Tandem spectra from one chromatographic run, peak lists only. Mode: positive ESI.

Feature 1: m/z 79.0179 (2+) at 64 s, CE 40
{"productMz": [56.9651,58.5048,67.5100,74.9754,76.5151,85.5204,88.0230],
 "int": [100,5,37,3,51,10,2]}

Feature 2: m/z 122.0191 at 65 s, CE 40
{"productMz": [56.9651,61.0398,78.9970,79.0180,79.0543,84.9598,88.0229,95.0488,97.0077,99.0035,102.9704,105.0030,122.0192],
 "int": [41,21,7,3,3,100,8,2,34,7,21,6,67]}

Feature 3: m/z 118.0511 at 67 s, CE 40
{"productMz": [55.0546,72.0808,73.0842],
 "int": [17,100,3]}

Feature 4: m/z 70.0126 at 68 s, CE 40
{"productMz": [50.6023,56.9651,58.5049,67.5100],
 "int": [3,100,3,32]}

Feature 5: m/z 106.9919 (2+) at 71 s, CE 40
{"productMz": [55.0183,56.9651,60.9582,67.5101,74.9756,76.5151,79.0178,79.0543,88.0229,92.0125,97.0078,97.9912,100.9908,110.9753,116.0022,119.0017,128.9856,146.9963,147.9996,165.0065],
 "int": [17,100,2,10,4,13,4,7,4,4,5,4,4,6,3,4,19,48,3,14]}

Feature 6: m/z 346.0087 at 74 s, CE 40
{"productMz": [73.9030,89.0628,90.9482,112.0993,182.1511,322.3135],
 "int": [25,26,25,100,27,31]}

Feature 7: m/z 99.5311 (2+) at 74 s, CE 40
{"productMz": [55.0182,56.9651,58.5048,60.0447,67.5100,71.0490,72.0445,74.9754,76.5151,77.0126,79.0179,82.0288,83.0128,85.5206,86.0180,87.0041,88.0042,88.0231,96.0091,97.0094,97.0285,113.9633,115.9636,116.9949,131.9739,133.9745],
 "int": [4,100,7,6,39,5,15,3,80,5,27,3,4,31,4,16,6,38,4,12,8,7,6,3,6,3]}

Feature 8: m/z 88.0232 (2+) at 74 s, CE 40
{"productMz": [56.9651,58.5048,60.0448,67.5100,70.0652,74.9753,76.5151,77.0129,79.0179,85.5206,88.0232],
 "int": [100,4,7,36,5,3,62,4,7,16,8]}

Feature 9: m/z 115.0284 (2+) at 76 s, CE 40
{"productMz": [55.0183,55.9348,56.9651,66.5572,67.5100,68.0498,69.0337,69.0701,69.3298,70.0653,72.0443,72.9372,73.0647,73.5099,74.1047,76.5150,79.0177,82.5152,85.5204,86.0602,86.0715,88.0232,89.5229,90.9480,92.0128,93.0368,97.0283,97.0649,97.9916,100.9907,101.0177,110.9753,119.0018,128.9857,146.9963,165.0066],
 "int": [17,5,100,2,12,3,16,28,2,49,2,18,4,5,2,21,3,3,9,13,11,3,3,12,5,12,3,9,4,4,3,5,4,27,51,19]}

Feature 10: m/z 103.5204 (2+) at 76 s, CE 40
{"productMz": [55.0182,56.9651,57.0337,58.0290,58.0655,60.0447,60.0811,60.9580,61.0398,67.5101,71.9520,76.5152,84.9597,85.0285,92.0124,110.9753,120.9806,128.9857,146.9963,165.0066],
 "int": [5,85,4,2,17,24,9,2,7,9,2,6,100,7,3,3,14,7,22,7]}

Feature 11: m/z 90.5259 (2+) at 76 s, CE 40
{"productMz": [56.9651,58.5048,67.5100,76.5151,79.0179,85.5204,88.0232],
 "int": [100,10,50,52,11,9,10]}

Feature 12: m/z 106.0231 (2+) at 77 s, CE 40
{"productMz": [55.0182,56.9651,60.0448,60.7224,60.9578,67.5100,76.5150,78.0882,78.9970,79.0545,83.5234,86.9925,88.9525,94.0010,97.0077,103.0063,110.9675,123.0139,128.9859,146.9962,165.0066,206.0045],
 "int": [15,100,13,3,6,6,4,4,5,7,5,7,18,13,43,21,3,15,15,37,8,4]}

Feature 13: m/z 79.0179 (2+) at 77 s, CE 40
{"productMz": [56.9651,58.5048,67.5100,76.5152,79.0176,85.5205,88.0232],
 "int": [100,5,38,42,2,7,2]}

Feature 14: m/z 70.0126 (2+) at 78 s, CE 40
{"productMz": [56.9651,58.5050,67.5100,73.4731,76.5151,82.4659,85.5201,119.3385],
 "int": [100,3,45,2,41,2,3,3]}

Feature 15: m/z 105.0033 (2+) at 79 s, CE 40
{"productMz": [50.0174,52.0727,55.2796,56.9652,58.0654,60.0810,60.9580,67.5101,68.9821,74.6201,76.5151,84.9594,85.2058,86.9926,87.0326,88.0231,102.9703,105.0032,110.6941,123.0139,130.8104,146.9955],
 "int": [4,4,4,51,54,10,7,4,8,4,9,19,4,23,5,17,4,100,4,43,5,5]}

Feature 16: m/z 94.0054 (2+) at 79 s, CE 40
{"productMz": [56.9650,58.0292,59.5215,60.9576,64.9549,67.0546,67.5100,68.5265,68.8313,71.0292,71.5054,75.0259,76.9787,80.0347,80.5103,84.9600,94.0053,98.1707,103.1142,124.1457,131.1019,186.7541],
 "int": [70,12,6,4,19,6,6,7,5,53,5,5,5,9,9,7,100,4,5,5,5,5]}

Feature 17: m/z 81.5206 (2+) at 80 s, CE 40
{"productMz": [56.9651,58.5048,60.9580,67.5100,68.5263,69.5067,71.0291,74.9752,76.5151,78.5117,79.0544,85.5205],
 "int": [100,6,10,41,4,6,5,3,47,5,2,6]}

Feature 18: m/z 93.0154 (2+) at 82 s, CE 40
{"productMz": [56.9651,57.0337,58.0290,60.9580,67.5100,69.5065,71.0291,72.8268,75.0260,76.5151,76.9787,78.5118,83.9760,84.9597,85.8302,87.5176,90.0195,99.0652,102.9696,125.9506],
 "int": [64,5,8,100,5,55,6,4,5,5,5,56,4,32,4,5,8,4,5,4]}

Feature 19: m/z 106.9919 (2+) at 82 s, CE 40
{"productMz": [51.5516,52.9318,56.9652,58.5858,60.7758,60.9387,63.0067,68.9522,71.9292,78.9970,79.0544,80.0493,88.9524,97.0078,98.9523,121.5982,125.9609,200.0047],
 "int": [4,4,42,4,6,6,10,6,7,5,32,5,20,100,5,4,8,5]}

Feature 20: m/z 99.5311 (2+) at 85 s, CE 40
{"productMz": [56.9651,58.5049,60.0447,67.5100,71.0493,72.0443,76.5151,77.0127,79.0178,85.5204,86.0179,88.0232,97.0078,97.0283],
 "int": [100,7,5,28,2,8,66,6,18,33,5,27,11,6]}

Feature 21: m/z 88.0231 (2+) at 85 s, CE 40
{"productMz": [56.9651,58.5049,60.0448,67.5100,70.0651,74.9755,76.5152,77.0128,79.0179,85.5205,86.0181,88.0231],
 "int": [100,6,5,38,3,3,59,4,10,15,3,9]}

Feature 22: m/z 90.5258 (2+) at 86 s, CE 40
{"productMz": [56.9651,58.5049,67.5100,76.5151,79.0179,85.5204,88.0232],
 "int": [100,8,47,53,9,8,11]}

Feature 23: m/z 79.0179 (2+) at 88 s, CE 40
{"productMz": [56.9651,58.5049,67.5100,76.5151,85.5206,88.0233],
 "int": [100,5,34,45,8,3]}

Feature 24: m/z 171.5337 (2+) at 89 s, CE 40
{"productMz": [52.9486,52.9749,55.1420,55.7751,56.9651,58.2159,63.9025,69.0697,71.9767,72.0443,84.0443,84.9597,88.9521,89.0708,98.9756,102.9703,107.9503,116.9856,120.9809,122.0270,124.0154,125.9611,134.9960,148.9763,155.0450,160.0261,165.3942,169.0318,169.6809,178.3046,265.8871,281.8777,337.0353,338.2840],
 "int": [2,3,3,3,23,3,2,3,3,11,6,100,3,12,17,30,3,14,12,3,4,3,13,14,22,12,3,5,3,3,3,3,3,3]}

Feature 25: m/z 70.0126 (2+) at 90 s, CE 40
{"productMz": [54.6123,56.9651,57.8485,59.7726,61.2431,62.7840,66.2619,67.5101,76.5151,85.5207,94.0083,125.7694,127.9156],
 "int": [2,100,2,2,3,2,2,32,45,3,2,2,2]}

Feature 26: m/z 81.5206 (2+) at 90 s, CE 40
{"productMz": [53.0390,56.9651,58.5049,60.9580,67.5100,69.5067,76.5151,78.5117,85.5204],
 "int": [2,100,8,16,45,6,53,7,7]}

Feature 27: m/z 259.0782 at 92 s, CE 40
{"productMz": [50.3672,61.6297,64.4347,97.1898,110.1534,114.4501,137.7747,167.3806,259.0789],
 "int": [15,15,18,15,17,18,16,16,100]}

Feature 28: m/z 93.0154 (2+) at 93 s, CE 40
{"productMz": [54.1057,54.4216,56.9651,57.0338,58.0292,60.5017,60.9580,61.3265,64.5850,69.5067,71.8803,72.3401,75.0262,76.5151,76.9790,78.5117,81.0002,84.9596,90.0196,91.0105,95.0484,102.2058,102.9705,176.1115,183.7694,185.2938],
 "int": [5,4,78,10,5,6,100,4,4,47,4,5,10,5,7,51,5,36,9,5,6,4,8,5,4,5]}

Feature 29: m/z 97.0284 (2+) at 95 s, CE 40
{"productMz": [55.0546,56.0497,56.9424,56.9651,59.0324,60.0446,60.9867,67.0549,67.5100,68.0493,69.0338,69.0449,70.0289,70.0402,70.3832,72.9372,74.5177,75.0451,76.5152,77.0127,78.9969,79.0179,79.0543,80.0130,83.5231,84.2786,85.5204,86.0179,88.0232,90.9478,95.0315,97.0287,102.5442,104.5893,153.1034],
 "int": [3,17,4,100,2,5,3,3,26,3,22,5,11,5,3,12,3,3,57,14,26,17,6,13,6,3,36,4,18,4,3,47,3,3,3]}

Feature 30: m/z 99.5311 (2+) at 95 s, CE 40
{"productMz": [56.9651,58.5048,60.0447,67.5100,71.0494,72.0444,74.9754,76.5152,77.0130,79.0180,85.5205,86.0184,88.0232,97.0075,97.0283],
 "int": [100,8,5,44,6,9,2,65,6,22,27,4,36,15,6]}

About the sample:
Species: Canis lupus familiaris
Mass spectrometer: Thermo Q Exactive Orbitrap
Sample: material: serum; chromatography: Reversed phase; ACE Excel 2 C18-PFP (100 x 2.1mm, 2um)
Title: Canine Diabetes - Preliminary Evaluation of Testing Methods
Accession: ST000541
